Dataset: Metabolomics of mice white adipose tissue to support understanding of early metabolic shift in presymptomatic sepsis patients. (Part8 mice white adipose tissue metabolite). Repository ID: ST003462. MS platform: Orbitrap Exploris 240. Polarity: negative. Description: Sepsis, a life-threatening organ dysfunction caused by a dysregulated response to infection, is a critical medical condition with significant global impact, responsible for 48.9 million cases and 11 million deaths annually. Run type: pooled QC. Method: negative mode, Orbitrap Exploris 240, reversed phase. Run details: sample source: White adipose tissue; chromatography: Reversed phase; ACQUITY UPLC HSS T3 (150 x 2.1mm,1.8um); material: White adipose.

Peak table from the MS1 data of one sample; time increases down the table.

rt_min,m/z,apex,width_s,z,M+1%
0.94,188.908,4.3e4,23,-,-
0.94,130.875,3.8e4,9,-,-
0.94,332.843,3.4e4,7,-,-
0.94,185.884,3.2e4,30,-,-
0.94,151.884,3.0e4,7,-,-
0.95,231.871,9.0e4,40,-,-
0.95,149.887,7.6e4,8,-,-
0.95,336.836,6.3e4,44,-,-
0.95,238.858,6.1e4,7,-,-
0.95,155.897,4.5e4,7,-,-
0.95,260.838,4.0e4,7,-,-
0.95,240.855,3.4e4,7,-,-
0.95,250.884,3.1e4,7,-,-
0.97,185.845,5.5e4,10,-,-
0.97,265.851,3.1e4,34,-,-
0.99,219.863,6.5e4,28,-,-
0.99,133.907,5.6e4,13,-,-
0.99,238.875,4.0e4,21,-,-
0.99,293.884,3.5e4,14,-,-
1.01,402.917,1.6e5,3,1,30
1.01,305.909,1.0e5,4,-,-
1.01,233.930,1.0e5,44,-,-
1.01,153.912,1.0e5,28,-,-
1.01,466.817,9.9e4,5,-,-
1.01,317.886,9.8e4,4,1,36
1.01,306.907,9.7e4,4,-,-
1.01,123.902,9.2e4,40,-,-
1.01,260.919,6.8e4,4,-,-
1.01,580.802,6.8e4,6,-,-
1.01,310.857,6.4e4,5,-,-
1.01,223.902,6.4e4,29,-,-
1.01,248.904,5.9e4,13,-,-
1.01,169.907,5.4e4,4,-,-
1.01,276.897,4.6e4,4,-,-
1.01,297.878,4.6e4,4,-,-
1.01,302.913,4.2e4,4,-,-
1.01,205.936,3.8e4,34,-,-
1.01,328.894,3.8e4,4,-,-
1.01,536.830,3.1e4,3,-,-
1.01,125.899,3.1e4,27,-,-
